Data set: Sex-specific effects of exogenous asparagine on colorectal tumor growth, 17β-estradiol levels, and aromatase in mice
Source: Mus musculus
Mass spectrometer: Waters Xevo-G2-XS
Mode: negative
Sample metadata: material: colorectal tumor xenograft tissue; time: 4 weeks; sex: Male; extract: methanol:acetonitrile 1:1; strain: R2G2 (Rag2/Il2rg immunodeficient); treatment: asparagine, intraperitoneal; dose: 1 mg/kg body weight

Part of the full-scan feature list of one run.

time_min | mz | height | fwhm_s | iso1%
1.82 | 935.570 | 1.3e3 | 5 | -
1.83 | 187.036 | 9.0e3 | 9 | 13
1.83 | 912.589 | 3.5e3 | 15 | -
1.83 | 718.529 | 2.3e3 | 3 | -
1.83 | 734.507 | 1.7e3 | 15 | -
1.83 | 1020.613 | 1.4e3 | 6 | -
1.83 | 915.597 | 1.3e3 | 11 | -
1.83 | 710.968 | 1.1e3 | 4 | -
1.83 | 893.603 | 3.6e3 | 18 | -
1.83 | 227.064 | 3.5e3 | 6 | -
1.83 | 886.686 | 2.0e3 | 2 | -
1.83 | 822.583 | 1.7e3 | 5 | -
1.83 | 918.599 | 1.7e3 | 5 | -
1.83 | 809.538 | 1.5e3 | 5 | -
1.83 | 952.601 | 1.4e3 | 3 | -
1.83 | 929.597 | 1.3e3 | 10 | -
1.83 | 903.597 | 1.2e3 | 1 | -
1.83 | 784.525 | 1.1e3 | 5 | -
1.84 | 865.576 | 8.4e3 | 12 | -
1.84 | 883.532 | 5.1e3 | 25 | 81
1.84 | 872.623 | 4.4e3 | 2 | -
1.84 | 185.043 | 2.6e3 | 19 | -
1.84 | 817.555 | 2.3e3 | 9 | -
1.84 | 916.601 | 2.3e3 | 14 | -
1.84 | 950.586 | 2.0e3 | 5 | -
1.84 | 280.232 | 1.9e3 | 5 | -
1.84 | 897.596 | 1.8e3 | 7 | -
1.84 | 946.588 | 1.5e3 | 6 | -
1.84 | 217.144 | 1.2e3 | 4 | -
1.84 | 1022.621 | 1.1e3 | 6 | -
1.85 | 938.592 | 1.6e3 | 2 | -
1.85 | 276.029 | 1.4e3 | 5 | -
1.85 | 772.633 | 1.4e3 | 2 | -
1.85 | 930.618 | 1.7e3 | 2 | -
1.85 | 827.668 | 1.5e3 | 3 | -
1.86 | 880.602 | 7.4e3 | 23 | -
1.86 | 879.592 | 5.7e3 | 20 | -
1.86 | 861.551 | 2.0e3 | 13 | -
1.86 | 930.609 | 1.9e3 | 9 | 61
1.86 | 821.581 | 1.6e3 | 2 | -
1.86 | 937.602 | 1.2e3 | 3 | -
1.86 | 584.524 | 1.1e3 | 12 | -
1.86 | 993.628 | 1.1e3 | 6 | -
1.86 | 750.690 | 1.9e3 | 11 | -
1.86 | 737.522 | 1.8e3 | 8 | -
1.86 | 942.603 | 1.6e3 | 3 | -
1.86 | 948.598 | 1.6e3 | 2 | -
1.86 | 977.623 | 1.2e3 | 3 | -
1.87 | 722.785 | 4.6e3 | 8 | -
1.87 | 882.620 | 4.1e3 | 13 | -
1.87 | 287.077 | 1.6e3 | 2 | -
1.87 | 922.581 | 1.5e3 | 8 | -
1.87 | 316.023 | 1.3e3 | 13 | -
1.87 | 1002.624 | 1.1e3 | 8 | -
1.87 | 779.573 | 7.2e3 | 26 | -
1.87 | 815.594 | 3.7e3 | 9 | -
1.87 | 881.604 | 3.2e3 | 23 | -
1.87 | 826.670 | 3.1e3 | 13 | -
1.87 | 737.529 | 2.0e3 | 4 | -
1.87 | 828.682 | 1.7e3 | 5 | -
1.87 | 874.688 | 1.4e3 | 4 | -
1.87 | 233.154 | 1.2e3 | 6 | -
1.88 | 928.588 | 1.7e3 | 2 | -
1.88 | 954.622 | 1.3e3 | 3 | -
1.88 | 991.617 | 1.1e3 | 4 | -
1.88 | 210.042 | 8.9e3 | 8 | -
1.88 | 142.085 | 7.5e3 | 18 | -
1.88 | 121.028 | 7.0e3 | 27 | -
1.88 | 186.075 | 3.7e3 | 20 | -
1.88 | 894.615 | 3.6e3 | 2 | -
1.88 | 904.606 | 2.9e3 | 15 | -
1.88 | 896.595 | 2.5e3 | 2 | -
1.88 | 263.031 | 2.2e3 | 4 | -
1.88 | 917.611 | 1.6e3 | 9 | -
1.88 | 784.613 | 1.2e3 | 4 | -
1.89 | 814.591 | 8.4e3 | 12 | -
1.89 | 813.579 | 6.0e3 | 12 | -
1.89 | 780.578 | 4.7e3 | 3 | -
1.89 | 877.573 | 4.3e3 | 5 | -
1.89 | 782.602 | 2.0e3 | 8 | -
1.89 | 279.027 | 2.1e3 | 11 | -
1.89 | 900.581 | 1.6e3 | 6 | 66
1.89 | 931.624 | 1.1e3 | 6 | -
1.90 | 824.572 | 8.8e3 | 8 | -
1.90 | 888.601 | 5.3e3 | 5 | -
1.90 | 891.587 | 2.5e3 | 4 | -
1.90 | 902.588 | 2.4e3 | 11 | 60
1.90 | 810.677 | 2.0e3 | 5 | 48
1.90 | 976.620 | 2.0e3 | 6 | -
1.90 | 928.599 | 1.9e3 | 2 | -
1.90 | 887.691 | 1.2e3 | 4 | -
1.90 | 920.630 | 2.1e3 | 4 | 63
1.90 | 932.629 | 1.4e3 | 3 | -
1.90 | 176.069 | 1.3e3 | 23 | -
1.90 | 1001.614 | 1.1e3 | 11 | -
1.91 | 869.604 | 1.1e4 | 16 | -
1.91 | 173.117 | 9.1e3 | 8 | -
1.91 | 795.567 | 5.2e3 | 21 | -
1.91 | 801.570 | 4.1e3 | 6 | -
1.91 | 926.589 | 2.1e3 | 9 | -
1.91 | 918.618 | 2.0e3 | 14 | 60
1.91 | 924.591 | 1.5e3 | 12 | -
1.91 | 899.593 | 1.4e3 | 4 | -
1.91 | 492.306 | 1.3e3 | 8 | -
1.91 | 919.616 | 1.2e3 | 12 | -
1.91 | 1003.629 | 1.1e3 | 9 | -
1.91 | 996.628 | 1.1e3 | 4 | -
1.91 | 145.086 | 8.1e3 | 20 | -
1.91 | 755.576 | 3.4e3 | 10 | -
1.91 | 132.079 | 2.5e3 | 26 | -
1.91 | 976.608 | 1.8e3 | 14 | -
1.92 | 786.561 | 9.6e3 | 11 | -
1.92 | 906.617 | 4.2e3 | 9 | -
1.92 | 849.582 | 2.7e3 | 16 | -
1.92 | 229.071 | 2.4e3 | 13 | -
1.92 | 782.598 | 2.2e3 | 9 | -
1.92 | 946.599 | 1.7e3 | 10 | -
1.92 | 882.614 | 3.3e3 | 6 | -
1.92 | 886.580 | 3.3e3 | 9 | 66
1.92 | 898.578 | 2.5e3 | 5 | -
1.92 | 944.598 | 1.3e3 | 4 | -
1.92 | 927.596 | 1.2e3 | 8 | -
1.93 | 871.617 | 6.9e3 | 8 | -
1.93 | 158.059 | 6.2e3 | 20 | -
1.93 | 888.591 | 4.8e3 | 5 | 52
1.93 | 265.143 | 2.5e3 | 5 | -
1.93 | 905.606 | 2.0e3 | 9 | -
1.93 | 854.704 | 1.3e3 | 3 | -
1.93 | 956.691 | 1.2e3 | 6 | -
1.93 | 798.595 | 3.1e3 | 17 | -
1.93 | 359.186 | 2.0e3 | 16 | -
1.93 | 263.034 | 1.9e3 | 3 | -
1.93 | 975.603 | 1.8e3 | 10 | -
1.93 | 928.614 | 1.5e3 | 3 | -
1.93 | 913.585 | 1.3e3 | 3 | -
1.94 | 787.562 | 5.1e3 | 11 | -
1.94 | 797.583 | 2.4e3 | 22 | -
1.94 | 808.610 | 1.5e3 | 3 | -
1.94 | 977.607 | 1.4e3 | 8 | -
1.94 | 239.015 | 1.3e3 | 8 | -
1.94 | 492.310 | 1.5e3 | 2 | -
1.94 | 958.704 | 1.3e3 | 2 | -
1.95 | 799.600 | 1.7e3 | 12 | -
1.95 | 830.883 | 1.6e3 | 3 | -
1.95 | 784.585 | 1.5e3 | 5 | -
1.95 | 968.648 | 1.3e3 | 5 | -
1.95 | 827.681 | 1.2e3 | 3 | -
1.96 | 760.539 | 6.2e3 | 14 | -
1.96 | 904.604 | 3.5e3 | 8 | -
1.96 | 849.594 | 3.2e3 | 13 | -
1.96 | 185.080 | 2.6e3 | 10 | -
1.96 | 908.626 | 2.0e3 | 2 | -
1.96 | 974.602 | 1.8e3 | 3 | -
1.96 | 899.576 | 1.4e3 | 7 | -
1.96 | 94.979 | 5.0e3 | 70 | -
1.96 | 890.593 | 3.0e3 | 4 | -
1.97 | 263.031 | 1.9e3 | 11 | -
1.97 | 970.608 | 1.4e3 | 3 | -
1.97 | 871.622 | 5.9e3 | 4 | -
1.97 | 907.623 | 2.3e3 | 13 | -
1.97 | 898.596 | 2.2e3 | 4 | -
1.97 | 973.599 | 1.5e3 | 8 | -
1.97 | 972.600 | 1.4e3 | 3 | -
1.97 | 979.636 | 1.1e3 | 7 | -
1.98 | 873.634 | 4.6e3 | 8 | -
1.98 | 280.232 | 1.6e3 | 2 | -
1.98 | 201.023 | 1.2e3 | 16 | -
1.98 | 212.223 | 1.2e3 | 9 | -
1.98 | 205.157 | 1.1e3 | 3 | -
1.98 | 141.090 | 1.1e3 | 10 | -
1.98 | 265.147 | 2.1e3 | 8 | 30
1.98 | 988.631 | 1.6e3 | 10 | 67
1.98 | 977.613 | 1.4e3 | 6 | -
1.98 | 992.653 | 1.2e3 | 7 | 74
1.99 | 962.609 | 5.2e3 | 8 | 68
1.99 | 465.278 | 1.8e3 | 2 | -
1.99 | 964.626 | 7.3e3 | 9 | 59
1.99 | 813.580 | 3.0e3 | 6 | -
1.99 | 960.599 | 2.8e3 | 6 | 75
1.99 | 942.639 | 1.6e3 | 3 | 68
2.00 | 948.594 | 1.5e3 | 6 | -
2.00 | 947.592 | 1.5e3 | 22 | -
2.00 | 863.587 | 1.4e3 | 3 | -
2.00 | 922.611 | 1.4e3 | 3 | -
2.00 | 950.601 | 1.8e3 | 15 | -
2.00 | 897.596 | 1.3e3 | 2 | -
2.00 | 856.709 | 1.2e3 | 4 | -
2.01 | 731.579 | 1.4e3 | 3 | -
2.01 | 159.100 | 3.1e3 | 16 | -
2.01 | 862.583 | 3.1e3 | 10 | -
2.01 | 758.571 | 2.9e3 | 23 | -
2.01 | 736.488 | 2.7e3 | 3 | -
2.01 | 916.632 | 2.5e3 | 3 | -
2.01 | 949.592 | 1.5e3 | 17 | -
2.01 | 978.633 | 1.3e3 | 7 | -
2.01 | 915.625 | 1.2e3 | 3 | -
2.02 | 938.610 | 1.2e4 | 10 | 51
2.02 | 882.584 | 2.7e3 | 9 | -
2.02 | 823.575 | 1.7e3 | 9 | -
2.02 | 129.054 | 1.3e3 | 13 | -
2.03 | 848.593 | 7.5e3 | 26 | -
2.03 | 166.016 | 5.7e3 | 10 | -
2.03 | 886.606 | 3.3e3 | 3 | -
2.03 | 894.628 | 2.7e3 | 7 | 53
2.03 | 900.590 | 2.0e3 | 7 | -
2.03 | 312.253 | 1.4e3 | 14 | -
2.03 | 907.612 | 1.2e3 | 2 | -
2.04 | 814.560 | 9.6e3 | 15 | -
2.04 | 936.594 | 8.4e3 | 10 | 61
2.04 | 490.290 | 4.4e3 | 10 | 30
2.04 | 188.018 | 3.4e3 | 19 | -
2.04 | 914.607 | 2.1e3 | 13 | -
2.04 | 492.304 | 1.9e3 | 7 | -
2.04 | 885.595 | 1.7e3 | 8 | -
2.04 | 917.630 | 1.3e3 | 12 | -
2.04 | 980.673 | 1.3e3 | 9 | -
2.04 | 818.879 | 1.2e3 | 9 | -
2.04 | 1040.819 | 1.1e3 | 20 | 59
2.04 | 287.074 | 1.1e3 | 4 | -
2.04 | 818.750 | 7.4e3 | 6 | -
2.04 | 892.608 | 2.5e3 | 5 | 58
2.04 | 954.658 | 2.2e3 | 10 | 66
2.04 | 952.643 | 2.1e3 | 3 | 56
2.04 | 391.304 | 2.0e3 | 8 | -
2.04 | 914.622 | 1.9e3 | 4 | -
2.04 | 844.723 | 1.3e3 | 2 | -
2.04 | 934.590 | 1.2e3 | 3 | -
2.04 | 241.071 | 1.2e3 | 3 | -
2.04 | 944.652 | 1.1e3 | 3 | -
2.05 | 872.605 | 1.0e4 | 10 | 54
2.05 | 180.034 | 7.5e3 | 14 | -
2.05 | 113.059 | 2.8e3 | 11 | -
2.05 | 862.599 | 2.8e3 | 3 | -
2.05 | 192.031 | 1.6e3 | 32 | -
2.05 | 195.086 | 1.6e3 | 9 | -
2.05 | 903.611 | 1.4e3 | 10 | -
2.05 | 908.591 | 1.4e3 | 4 | -
2.05 | 342.265 | 1.3e3 | 6 | -
2.05 | 248.580 | 1.2e3 | 4 | -
2.05 | 419.337 | 1.1e3 | 7 | -
2.05 | 898.576 | 2.2e3 | 6 | -
2.05 | 837.593 | 2.1e3 | 6 | -
2.05 | 315.106 | 1.8e3 | 7 | -
2.05 | 953.634 | 1.1e3 | 14 | -
2.06 | 940.634 | 4.6e3 | 8 | 47
2.06 | 802.846 | 4.6e3 | 3 | -
2.06 | 888.618 | 2.5e3 | 7 | -
2.06 | 862.609 | 2.5e3 | 8 | -
2.06 | 835.599 | 2.1e3 | 7 | -
2.06 | 887.606 | 1.9e3 | 5 | -
2.06 | 967.654 | 1.5e3 | 7 | -
2.06 | 757.577 | 1.4e3 | 3 | -
2.06 | 342.260 | 1.3e3 | 7 | -
2.06 | 417.319 | 1.3e3 | 8 | -
2.06 | 834.609 | 6.5e3 | 9 | -
2.06 | 107.049 | 2.7e3 | 12 | -
2.06 | 887.621 | 1.8e3 | 5 | -
2.06 | 885.606 | 1.7e3 | 2 | -
2.07 | 131.069 | 6.8e3 | 15 | -
2.07 | 177.093 | 4.3e3 | 10 | -
2.07 | 256.234 | 2.4e3 | 15 | -
2.07 | 206.020 | 1.7e3 | 13 | -
2.07 | 920.587 | 1.4e3 | 12 | -
2.07 | 124.006 | 1.9e3 | 12 | -
2.07 | 816.735 | 1.7e3 | 2 | -
2.07 | 675.508 | 1.7e3 | 2 | -
2.07 | 918.631 | 1.3e3 | 5 | -
2.08 | 464.277 | 9.0e3 | 13 | 28
2.08 | 910.580 | 4.2e3 | 9 | -
2.08 | 734.529 | 1.8e3 | 6 | -
2.08 | 230.023 | 1.6e3 | 4 | -
2.08 | 205.106 | 1.1e3 | 8 | -
2.08 | 248.077 | 4.3e3 | 16 | -
2.08 | 886.608 | 3.1e3 | 11 | -
2.08 | 963.620 | 1.8e3 | 2 | -
2.08 | 926.608 | 1.6e3 | 13 | -
2.08 | 731.568 | 1.4e3 | 10 | 64
2.08 | 828.680 | 1.3e3 | 3 | -
2.08 | 478.291 | 1.2e3 | 8 | -
2.09 | 265.143 | 2.1e3 | 2 | -
2.09 | 509.290 | 1.8e3 | 10 | -
2.09 | 790.672 | 1.1e3 | 7 | -
2.09 | 114.934 | 1.1e3 | 33 | -
2.09 | 876.592 | 3.4e3 | 8 | 50
2.09 | 844.704 | 1.4e3 | 3 | -
2.10 | 804.862 | 1.1e4 | 7 | -
2.10 | 807.586 | 8.8e3 | 17 | 30
2.10 | 776.694 | 4.7e3 | 3 | -
2.10 | 912.594 | 3.4e3 | 10 | -
2.10 | 904.618 | 1.8e3 | 16 | -
2.10 | 772.637 | 1.2e3 | 5 | -
2.10 | 915.625 | 1.1e3 | 3 | -
2.11 | 528.271 | 2.4e3 | 15 | -
2.11 | 228.157 | 2.0e3 | 9 | -
2.11 | 898.610 | 1.9e3 | 2 | -
2.11 | 201.076 | 1.5e3 | 3 | -
2.11 | 889.631 | 1.3e3 | 2 | -
2.11 | 248.577 | 1.3e3 | 3 | -
2.11 | 552.270 | 1.3e3 | 16 | -
2.11 | 927.607 | 1.2e3 | 5 | -
2.12 | 697.472 | 2.3e3 | 16 | -
2.12 | 203.090 | 1.7e3 | 15 | -
2.12 | 928.637 | 1.4e3 | 9 | -
2.12 | 924.599 | 1.2e3 | 7 | -
2.12 | 905.622 | 1.1e3 | 7 | -
2.12 | 815.560 | 4.4e3 | 18 | -
2.12 | 902.607 | 2.8e3 | 10 | -
2.12 | 911.574 | 2.4e3 | 3 | -
2.12 | 898.583 | 2.0e3 | 3 | 56
2.12 | 759.525 | 1.6e3 | 2 | -
2.12 | 671.463 | 1.6e3 | 18 | -
2.12 | 230.020 | 1.6e3 | 2 | -
2.12 | 467.313 | 1.2e3 | 16 | -
2.12 | 846.705 | 1.1e3 | 3 | -
2.12 | 713.989 | 1.1e3 | 15 | -
2.12 | 955.655 | 1.1e3 | 3 | -
2.13 | 795.552 | 5.0e3 | 3 | -
2.13 | 737.489 | 2.3e3 | 13 | -
2.13 | 892.605 | 2.3e3 | 4 | -
2.13 | 885.580 | 1.9e3 | 6 | -
2.13 | 913.595 | 1.7e3 | 15 | -
2.13 | 778.665 | 1.6e3 | 3 | -
2.13 | 881.618 | 1.5e3 | 4 | -
2.13 | 230.023 | 1.4e3 | 4 | -
2.14 | 883.534 | 1.8e3 | 6 | -
2.15 | 849.599 | 2.7e3 | 3 | -
2.15 | 875.612 | 1.9e3 | 3 | -
2.15 | 734.528 | 1.9e3 | 10 | -
2.15 | 896.593 | 1.5e3 | 3 | -
2.15 | 283.263 | 5.6e3 | 10 | -
2.15 | 884.567 | 2.2e3 | 3 | -
2.16 | 255.232 | 1.1e4 | 10 | -
2.16 | 265.143 | 1.6e3 | 6 | -
2.16 | 216.999 | 1.3e3 | 21 | -
2.16 | 905.611 | 1.1e3 | 3 | -
2.17 | 816.681 | 1.5e3 | 2 | -
2.18 | 823.581 | 1.5e3 | 4 | -
2.18 | 233.151 | 1.4e3 | 6 | -
2.18 | 761.542 | 2.7e3 | 3 | -
2.18 | 737.493 | 2.5e3 | 2 | -
2.18 | 687.479 | 1.9e3 | 14 | -
2.18 | 885.604 | 1.3e3 | 2 | -
2.18 | 732.556 | 1.3e3 | 3 | -
2.19 | 279.232 | 5.8e3 | 22 | 21
2.19 | 734.520 | 1.5e3 | 3 | -
2.19 | 902.601 | 1.6e3 | 3 | -
2.19 | 284.267 | 1.1e3 | 4 | -
2.20 | 948.614 | 1.6e3 | 6 | -
2.20 | 784.606 | 1.2e3 | 8 | -
2.20 | 828.690 | 1.1e3 | 4 | -
2.20 | 676.519 | 1.2e3 | 17 | -
2.21 | 781.581 | 3.1e3 | 4 | -
2.21 | 282.251 | 2.3e3 | 8 | -
2.21 | 201.075 | 1.6e3 | 11 | -
2.21 | 948.630 | 1.5e3 | 3 | -
2.21 | 216.999 | 1.3e3 | 4 | -
2.21 | 965.612 | 1.1e3 | 5 | -
2.21 | 737.508 | 2.9e3 | 2 | -
2.21 | 844.718 | 1.3e3 | 2 | -
2.22 | 946.615 | 1.6e3 | 4 | -
2.22 | 802.847 | 1.4e3 | 4 | -
2.22 | 947.600 | 1.3e3 | 5 | -
2.22 | 189.051 | 4.0e3 | 7 | -
2.22 | 809.611 | 1.3e3 | 5 | -
2.23 | 772.641 | 1.6e3 | 6 | -
2.23 | 467.309 | 1.3e3 | 4 | -
2.23 | 917.618 | 1.1e3 | 4 | -
2.24 | 508.302 | 5.9e3 | 16 | -
2.24 | 799.549 | 1.9e3 | 5 | -
2.24 | 737.993 | 1.3e3 | 27 | -
2.24 | 801.555 | 7.1e3 | 10 | -
2.24 | 862.594 | 2.9e3 | 5 | 59
2.24 | 675.512 | 2.4e3 | 13 | -
2.24 | 901.580 | 1.3e3 | 2 | -
2.25 | 834.608 | 6.3e3 | 10 | -
2.25 | 224.020 | 3.8e3 | 4 | -
2.25 | 898.573 | 2.0e3 | 6 | 61
2.25 | 906.611 | 1.3e3 | 8 | -
2.25 | 265.147 | 1.3e3 | 4 | -
2.26 | 836.581 | 8.2e3 | 6 | 45
2.26 | 838.592 | 8.1e3 | 6 | 47
2.26 | 835.571 | 2.6e3 | 4 | -
2.26 | 776.706 | 1.7e3 | 2 | -
2.26 | 916.605 | 1.2e3 | 3 | -
2.26 | 849.593 | 2.7e3 | 7 | -
2.26 | 884.625 | 2.0e3 | 3 | -
2.26 | 391.283 | 1.9e3 | 7 | 32
2.27 | 761.531 | 3.2e3 | 7 | -
2.27 | 888.579 | 2.6e3 | 7 | 58
2.27 | 698.969 | 1.4e3 | 6 | -
2.27 | 918.607 | 1.3e3 | 5 | -
2.27 | 924.584 | 1.1e3 | 2 | -
2.27 | 369.095 | 1.1e3 | 8 | -
2.27 | 506.287 | 9.6e3 | 16 | -
2.27 | 224.023 | 4.0e3 | 6 | -
2.27 | 462.297 | 1.7e3 | 13 | 35
2.27 | 885.593 | 1.6e3 | 4 | -
2.27 | 913.601 | 1.4e3 | 8 | -
2.28 | 824.577 | 1.1e4 | 4 | 53
2.28 | 892.603 | 6.0e3 | 5 | -
